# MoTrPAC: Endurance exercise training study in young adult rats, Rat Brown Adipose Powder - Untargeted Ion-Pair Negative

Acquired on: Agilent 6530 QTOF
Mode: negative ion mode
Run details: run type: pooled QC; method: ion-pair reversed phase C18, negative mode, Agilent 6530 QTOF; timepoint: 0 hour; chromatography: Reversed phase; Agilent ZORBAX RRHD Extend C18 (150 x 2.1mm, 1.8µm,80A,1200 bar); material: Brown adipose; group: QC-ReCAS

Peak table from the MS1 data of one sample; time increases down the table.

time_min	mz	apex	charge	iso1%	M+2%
15.17	607.261	3.0e3	-	-	-
15.17	457.401	2.1e3	-	-	-
15.17	646.370	1.8e3	-	-	-
15.18	911.764	4.8e3	-	-	-
15.18	1081.719	4.4e3	-	-	-
15.18	473.232	3.9e3	-	-	-
15.18	1166.696	3.3e3	-	-	-
15.18	558.207	2.1e3	-	-	-
15.20	509.289	8.2e3	1	31	-
15.20	826.786	6.0e3	-	-	-
15.20	679.110	5.9e3	-	-	-
15.20	764.088	4.5e3	1	25	-
15.20	996.741	4.4e3	-	-	-
15.20	743.410	4.4e3	1	50	-
15.20	849.065	3.6e3	-	-	-
15.20	651.078	2.8e3	-	-	-
15.20	779.410	1.9e3	-	-	-
15.22	593.304	6.9e3	-	-	-
15.22	544.282	4.3e3	1	49	-
15.22	572.309	2.5e3	-	-	-
15.23	549.320	8.0e3	1	46	-
15.23	716.256	6.6e3	-	-	-
15.23	719.275	4.1e3	-	-	-
15.23	971.191	3.3e3	-	-	-
15.23	568.325	2.7e3	-	-	-
15.23	1056.164	2.6e3	-	-	-
15.23	804.252	2.5e3	-	-	-
15.23	570.330	2.3e3	-	-	-
15.23	461.321	2.2e3	-	-	-
15.23	889.230	2.1e3	-	-	-
15.23	947.247	2.0e3	-	-	-
15.23	464.341	1.9e3	-	-	-
15.25	604.363	8.4e3	1	43	-
15.25	668.314	8.1e3	1	28	-
15.25	713.354	7.6e3	-	-	-
15.25	673.369	7.5e3	1	47	-
15.25	563.272	5.5e3	-	-	-
15.25	684.410	5.4e3	1	32	-
15.25	753.291	5.4e3	1	46	-
15.25	838.269	5.2e3	-	-	-
15.25	801.235	4.7e3	-	-	-
15.25	692.316	4.2e3	1	41	-
15.25	283.264	4.2e3	-	-	-
15.25	923.245	3.7e3	-	-	-
15.25	772.366	3.6e3	-	-	-
15.25	886.212	3.6e3	-	-	-
15.25	670.392	3.1e3	-	-	-
15.25	483.128	3.0e3	-	-	-
15.25	733.226	2.8e3	-	-	-
15.25	458.349	2.5e3	-	-	-
15.25	625.423	2.4e3	-	-	-
15.25	862.270	2.3e3	-	-	-
15.25	62.987	2.3e3	-	-	-
15.25	1008.223	2.2e3	-	-	-
15.25	839.424	1.9e3	1	57	-
15.25	461.366	1.9e3	-	-	-
15.27	469.284	5.8e3	-	-	-
15.27	460.284	2.8e3	-	-	-
15.27	652.383	2.7e3	-	-	-
15.27	375.250	2.7e3	-	-	-
15.27	601.422	2.3e3	-	-	-
15.27	771.396	1.9e3	-	-	-
15.27	723.383	1.8e3	1	55	-
15.28	537.256	8.2e3	1	20	-
15.28	796.550	6.6e3	1	52	-
15.28	444.198	5.6e3	-	-	-
15.28	481.329	4.6e3	1	46	-
15.28	513.312	3.3e3	1	39	-
15.28	798.564	3.0e3	-	-	-
15.28	1163.648	2.8e3	-	-	-
15.28	707.211	2.8e3	-	-	-
15.28	456.155	2.2e3	-	-	-
15.28	566.501	2.0e3	-	-	-
15.28	1019.652	1.8e3	-	-	-
15.28	299.201	1.8e3	-	-	-
15.30	556.446	5.8e3	-	-	-
15.30	1032.589	3.9e3	-	-	-
15.30	459.128	3.4e3	-	-	-
15.30	528.474	3.2e3	-	-	-
15.30	441.225	3.1e3	1	25	-
15.30	718.356	2.0e3	-	-	-
15.30	447.173	1.9e3	-	-	-
15.30	1022.668	1.8e3	1	91	-
15.30	534.282	1.8e3	-	-	-
15.32	527.408	8.6e3	1	42	-
15.32	857.527	6.9e3	1	50	-
15.32	854.552	5.3e3	1	47	-
15.32	540.332	4.8e3	1	33	-
15.32	820.515	4.5e3	1	45	-
15.32	437.291	4.1e3	-	-	-
15.32	505.425	3.9e3	1	41	-
15.32	806.502	3.9e3	-	-	-
15.32	724.302	3.5e3	1	34	-
15.32	753.384	3.1e3	1	49	-
15.32	1134.655	2.9e3	1	89	-
15.33	477.392	5.9e3	-	-	-
15.33	804.535	5.4e3	-	-	-
15.33	313.177	4.7e3	-	-	-
15.33	807.509	4.4e3	1	52	-
15.33	143.992	4.1e3	-	-	-
15.33	391.209	3.6e3	-	-	-
15.33	394.183	3.3e3	-	-	-
15.33	353.217	3.2e3	-	-	-
15.33	721.330	2.8e3	-	-	-
15.33	409.113	2.3e3	-	-	-
15.33	892.491	1.8e3	-	-	-
15.35	472.235	3.1e3	-	-	-
15.35	397.154	2.1e3	-	-	-
15.35	792.485	2.1e3	-	-	-
15.35	569.342	1.9e3	-	-	-
15.35	891.481	1.9e3	-	-	-
15.37	351.221	7.6e3	-	-	-
15.37	1045.666	5.6e3	1	56	-
15.37	381.247	4.4e3	-	-	-
15.37	1067.651	2.8e3	1	46	-
15.37	608.355	2.8e3	-	-	-
15.37	783.395	2.5e3	-	-	-
15.37	484.365	2.5e3	-	-	-
15.37	713.402	2.4e3	1	70	-
15.37	1152.627	2.2e3	1	66	-
15.37	477.289	2.0e3	-	-	-
15.38	572.318	8.2e3	1	34	16
15.38	1152.162	6.0e3	1	35	-
15.38	619.319	5.4e3	1	44	-
15.38	599.321	4.6e3	-	-	-
15.38	785.410	3.6e3	1	41	-
15.38	683.388	3.3e3	1	51	-
15.38	742.272	2.9e3	-	-	-
15.38	729.282	2.3e3	-	-	-
15.38	401.265	2.2e3	-	-	-
15.38	487.341	2.1e3	-	-	-
15.38	622.369	1.9e3	-	-	-
15.40	321.210	7.1e3	1	22	-
15.40	648.250	3.7e3	1	27	-
15.40	973.625	3.5e3	1	57	-
15.40	363.221	2.9e3	-	-	-
15.40	1058.603	1.9e3	-	-	-
15.42	563.272	7.2e3	1	29	-
15.42	1163.646	5.3e3	1	55	21
15.42	662.368	4.6e3	1	47	-
15.42	733.226	3.2e3	-	-	-
15.42	818.204	2.5e3	-	-	-
15.42	552.336	2.3e3	-	-	-
15.42	680.413	1.9e3	-	-	-
15.42	601.348	1.9e3	-	-	-
15.43	1104.685	6.6e3	1	61	-
15.43	665.342	5.9e3	-	-	-
15.43	1189.661	4.5e3	1	54	-
15.43	999.642	3.0e3	-	-	-
15.43	666.354	2.6e3	-	-	-
15.43	903.181	1.9e3	-	-	-
15.43	435.251	1.9e3	-	-	-
15.45	1093.201	7.3e3	1	44	13
15.45	566.347	5.6e3	1	39	-
15.45	715.370	4.8e3	1	35	-
15.45	814.364	3.0e3	-	-	-
15.45	859.543	2.9e3	1	87	-
15.45	856.568	2.8e3	-	-	-
15.45	432.155	2.7e3	-	-	-
15.45	833.526	2.2e3	-	-	-
15.45	626.357	1.9e3	-	-	-
15.45	618.307	1.8e3	-	-	-
15.47	417.224	7.2e3	1	25	-
15.47	611.427	5.2e3	1	35	-
15.47	1178.179	4.8e3	1	35	-
15.47	423.172	4.0e3	-	-	-
15.47	614.402	3.0e3	1	56	-
15.47	805.629	2.7e3	1	58	-
15.47	543.450	2.7e3	-	-	-
15.47	505.175	2.2e3	-	-	-
15.47	457.400	1.9e3	-	-	-
15.47	697.398	1.8e3	-	-	-
15.48	395.248	7.5e3	1	27	-
15.48	822.568	5.9e3	1	51	-
15.48	279.233	4.1e3	-	-	-
15.48	509.146	3.3e3	-	-	-
15.48	681.373	3.3e3	1	47	-
15.48	688.415	2.6e3	-	-	-
15.48	685.442	2.3e3	-	-	-
15.48	765.386	2.2e3	-	-	-
15.50	607.494	3.1e3	1	40	-
15.50	494.214	3.0e3	-	-	-
15.50	497.188	3.0e3	-	-	-
15.50	511.142	2.2e3	-	-	-
15.50	491.239	2.0e3	-	-	-
15.50	678.397	2.0e3	-	-	-
15.52	413.291	7.4e3	1	34	-
15.52	439.274	6.7e3	1	31	-
15.53	939.230	7.9e3	1	34	-
15.53	1024.207	5.8e3	1	35	-
15.53	640.348	4.4e3	1	59	-
15.53	1109.184	4.4e3	1	51	-
15.53	707.389	2.5e3	-	-	-
15.53	755.413	2.4e3	-	-	-
15.55	654.363	7.3e3	1	37	-
15.55	483.301	6.1e3	-	-	-
15.55	681.323	3.5e3	-	-	-
15.55	743.447	3.5e3	-	-	-
15.55	1194.160	3.4e3	-	-	-
15.55	1031.126	2.5e3	-	-	-
